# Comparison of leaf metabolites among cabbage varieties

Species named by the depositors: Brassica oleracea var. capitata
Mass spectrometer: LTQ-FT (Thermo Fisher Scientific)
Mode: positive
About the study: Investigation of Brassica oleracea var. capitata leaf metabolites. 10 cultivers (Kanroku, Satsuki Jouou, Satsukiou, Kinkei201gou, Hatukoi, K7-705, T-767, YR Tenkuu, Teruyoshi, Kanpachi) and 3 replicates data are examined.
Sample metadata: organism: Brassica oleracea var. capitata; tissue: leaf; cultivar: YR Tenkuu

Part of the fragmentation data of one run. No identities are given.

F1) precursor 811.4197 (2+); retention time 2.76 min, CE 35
strong (>30%): 680.093 736.584
medium (5-30%): 666.112 680.989 722.608 737.522 787.874 788.582 793.417 801.842 1065.499 1164.574 1165.560 1221.548
weak (<5%): 538.415 671.472 723.413 727.638 728.430 794.247 994.433 995.579 1066.511 1166.566 1222.562

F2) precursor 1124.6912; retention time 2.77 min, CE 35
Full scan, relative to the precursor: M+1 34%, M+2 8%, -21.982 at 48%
strong (>30%): 1065.674 1066.653
medium (5-30%): 994.574 995.622 1105.651 1106.628
weak (<5%): 863.491 1037.650 1038.678 1095.641 1096.625

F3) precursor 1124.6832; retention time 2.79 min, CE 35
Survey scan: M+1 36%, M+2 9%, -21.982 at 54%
strong (>30%): 1065.664 1066.645
medium (5-30%): 994.588 995.631 1105.687 1106.695
weak (<5%): 863.470 1037.633 1038.668 1095.650 1096.771

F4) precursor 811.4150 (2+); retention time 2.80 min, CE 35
strong (>30%): 680.519 736.623
medium (5-30%): 666.093 679.843 722.382 723.120 737.530 788.187 793.163 794.179 801.852 1065.510 1164.577 1165.606 1221.742 1222.658
weak (<5%): 308.241 666.912 681.463 727.840 728.734 788.933 994.565 1066.529 1166.533 1223.529

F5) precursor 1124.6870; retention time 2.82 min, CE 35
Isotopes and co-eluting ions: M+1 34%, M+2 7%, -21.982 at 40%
strong (>30%): 1065.654 1066.642
medium (5-30%): 994.686 995.650 1105.674 1106.657
weak (<5%): 863.550 1037.649 1038.672 1095.630 1096.727

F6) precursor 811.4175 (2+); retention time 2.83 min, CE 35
strong (>30%): 736.636
medium (5-30%): 666.155 679.865 680.570 722.461 723.116 737.505 787.918 788.574 793.205 1065.510 1164.536 1165.550 1221.630
weak (<5%): 308.250 727.688 728.633 794.092 802.070 994.443 995.526 1066.538 1166.610 1222.630

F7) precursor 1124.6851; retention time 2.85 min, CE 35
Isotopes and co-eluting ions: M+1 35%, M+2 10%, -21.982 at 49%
strong (>30%): 1065.708 1066.637
medium (5-30%): 994.646 995.745 1105.691 1106.677
weak (<5%): 863.461 898.570 1037.679 1038.711 1095.729 1096.806

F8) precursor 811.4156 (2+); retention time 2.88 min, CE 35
strong (>30%): 680.192 736.728 737.524
medium (5-30%): 666.207 666.869 680.982 722.845 728.185 788.592 793.644 1065.530 1164.532 1165.599 1222.564
weak (<5%): 456.248 658.188 688.937 723.623 787.931 794.585 801.973 994.877 995.587 1066.508 1067.482 1166.635 1221.615 1223.584

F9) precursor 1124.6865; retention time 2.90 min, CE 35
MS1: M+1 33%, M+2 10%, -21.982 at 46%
strong (>30%): 1065.658 1066.644
medium (5-30%): 994.585 995.595 1105.680 1106.641
weak (<5%): 863.517 1037.647 1038.772 1095.634 1096.657

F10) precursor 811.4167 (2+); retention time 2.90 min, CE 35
strong (>30%): 680.497 736.730 737.476
medium (5-30%): 666.244 679.810 722.877 727.978 788.462 793.359 794.086 1065.495 1066.508 1164.599 1165.654 1166.556 1222.620
weak (<5%): 666.990 723.843 994.480 995.503 1221.426 1223.599

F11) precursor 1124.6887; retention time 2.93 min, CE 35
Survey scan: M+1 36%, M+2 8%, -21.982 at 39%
strong (>30%): 1065.647 1066.630
medium (5-30%): 994.591 995.592 1105.684 1106.644
weak (<5%): 863.516 864.560 1037.690 1038.680 1095.662 1096.677

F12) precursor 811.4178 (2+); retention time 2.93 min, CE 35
strong (>30%): 680.123 736.631
medium (5-30%): 666.137 680.988 722.686 737.453 788.135 793.619 1065.539 1164.584 1165.586 1221.538 1222.603
weak (<5%): 456.169 538.310 723.567 727.674 728.392 788.997 792.679 801.758 994.369 1066.551 1166.615

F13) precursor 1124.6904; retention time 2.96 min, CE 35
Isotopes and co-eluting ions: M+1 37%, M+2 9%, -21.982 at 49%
strong (>30%): 1065.703 1066.653
medium (5-30%): 994.585 995.615 1105.701 1106.657
weak (<5%): 863.535 1037.688 1038.690 1095.663 1096.779

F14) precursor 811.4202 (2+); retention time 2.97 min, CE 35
strong (>30%): 680.487 736.656
medium (5-30%): 666.110 679.807 722.751 728.122 737.608 788.132 788.927 793.748 801.877 1065.468 1066.620 1164.570 1165.552 1221.572
weak (<5%): 308.212 666.972 723.572 792.802 994.458 1166.569 1222.576

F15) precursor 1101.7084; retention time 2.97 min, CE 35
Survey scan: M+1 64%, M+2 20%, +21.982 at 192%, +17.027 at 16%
strong (>30%): 665.266
medium (5-30%): 339.194 485.311 486.240 504.277 607.332 647.298 891.417 970.509 988.525 1043.410 1083.533
weak (<5%): 372.252 391.292 514.182 536.301 632.339 637.359 745.299 834.241 892.479 1073.547

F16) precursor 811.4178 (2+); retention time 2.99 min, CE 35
strong (>30%): 680.215 736.714
medium (5-30%): 666.136 680.950 722.792 737.372 788.298 789.010 794.156 1066.525 1164.570 1165.537 1166.618 1222.586
weak (<5%): 308.305 666.854 723.563 727.723 728.437 737.998 792.860 793.494 801.765 995.420 1065.503 1221.681

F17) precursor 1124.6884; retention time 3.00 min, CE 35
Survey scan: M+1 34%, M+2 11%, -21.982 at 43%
strong (>30%): 1065.640 1066.663
medium (5-30%): 994.589 995.585 1105.690 1106.646
weak (<5%): 863.556 864.565 1037.676 1038.624 1096.617

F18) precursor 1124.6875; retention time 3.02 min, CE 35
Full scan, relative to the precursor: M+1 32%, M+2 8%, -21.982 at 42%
strong (>30%): 1065.677 1066.645
medium (5-30%): 994.593 995.601 1105.695 1106.673
weak (<5%): 863.448 1037.757 1038.698 1095.597 1096.709

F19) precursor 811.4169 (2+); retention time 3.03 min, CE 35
strong (>30%): 680.097 736.660
medium (5-30%): 666.149 680.895 722.383 723.250 737.523 788.125 788.841 793.315 794.138 1164.617 1165.615 1221.663 1222.601
weak (<5%): 308.210 439.263 538.362 667.012 681.553 727.576 728.498 801.841 994.430 995.613 1065.569 1066.549 1067.515 1166.641 1223.613

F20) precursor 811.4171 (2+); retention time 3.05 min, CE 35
strong (>30%): 680.115 736.361 737.054
medium (5-30%): 665.785 666.532 681.003 722.692 727.627 788.125 788.913 793.598 802.141 1065.472 1066.435 1164.520 1165.564 1166.581 1221.616 1222.514
weak (<5%): 308.267 456.093 538.393 723.599 728.607 780.350 794.471 801.477 994.431 995.509 1223.552

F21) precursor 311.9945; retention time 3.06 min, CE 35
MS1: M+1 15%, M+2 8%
strong (>30%): 246.062 269.977 284.026
medium (5-30%): 177.125 204.013 205.982 210.100 211.191 247.106 248.010 269.024 283.218
weak (<5%): 182.231 205.024 208.142 209.028 227.025 242.097 245.174 249.139 268.088 282.068

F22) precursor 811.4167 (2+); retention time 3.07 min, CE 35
strong (>30%): 680.540 736.690
medium (5-30%): 665.802 666.554 679.837 722.672 737.535 788.205 793.272 793.982 802.051 1065.432 1066.487 1164.522 1165.578 1221.600 1222.613
weak (<5%): 456.228 538.206 671.463 723.600 727.699 728.496 788.889 994.381 995.567 1166.600 1223.558

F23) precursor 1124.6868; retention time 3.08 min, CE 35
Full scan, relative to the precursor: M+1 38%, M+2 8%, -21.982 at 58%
strong (>30%): 1065.632 1066.617
medium (5-30%): 994.638 995.722 1105.687 1106.620
weak (<5%): 863.500 1037.651 1038.617 1095.632 1096.631

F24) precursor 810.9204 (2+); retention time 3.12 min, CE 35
strong (>30%): 680.029 736.555
medium (5-30%): 665.752 680.944 722.664 737.419 788.088 793.556 1065.518 1164.507 1165.513 1221.605
weak (<5%): 308.321 456.323 666.369 671.247 723.576 727.677 728.435 780.717 789.021 801.873 994.492 995.548 1066.483 1166.702 1222.657

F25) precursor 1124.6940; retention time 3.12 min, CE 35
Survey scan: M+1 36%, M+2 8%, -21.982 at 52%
strong (>30%): 1065.654 1066.635
medium (5-30%): 994.604 995.626 1105.620 1106.725
weak (<5%): 864.625 1038.723 1096.740

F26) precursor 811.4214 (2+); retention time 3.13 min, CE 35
strong (>30%): 680.118 736.314 737.013
medium (5-30%): 666.154 680.980 722.700 728.157 738.000 787.893 788.730 793.178 794.131 1065.479 1066.513 1164.512 1165.574 1166.625 1221.564 1222.538
weak (<5%): 308.284 439.161 456.202 626.309 667.015 671.318 723.627 801.857 994.525 995.448 1067.666 1223.573

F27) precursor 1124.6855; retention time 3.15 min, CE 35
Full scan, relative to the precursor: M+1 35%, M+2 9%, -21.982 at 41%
strong (>30%): 1065.700 1066.647
medium (5-30%): 994.545 995.628 1105.725 1106.666
weak (<5%): 863.593 1037.800 1038.703 1095.690 1096.702

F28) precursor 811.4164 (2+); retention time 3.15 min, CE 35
strong (>30%): 680.078 736.630
medium (5-30%): 666.083 680.963 722.648 737.477 787.826 788.535 793.184 1065.455 1164.532 1165.606 1221.566
weak (<5%): 308.269 667.081 723.547 727.502 728.371 793.974 801.829 994.553 1066.464 1166.595 1222.549

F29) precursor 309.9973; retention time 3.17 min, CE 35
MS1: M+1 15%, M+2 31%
strong (>30%): 246.037 267.884 281.980
medium (5-30%): 177.031 202.087 204.072 209.251 244.132 245.092 247.087
weak (<5%): 174.970 180.158 208.056 211.176 225.138 239.974

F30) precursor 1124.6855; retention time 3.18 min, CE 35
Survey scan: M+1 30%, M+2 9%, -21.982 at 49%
strong (>30%): 1065.664 1066.667
medium (5-30%): 994.583 995.693 1105.677 1106.666
weak (<5%): 863.473 864.499 1037.693 1038.631 1095.629 1096.729
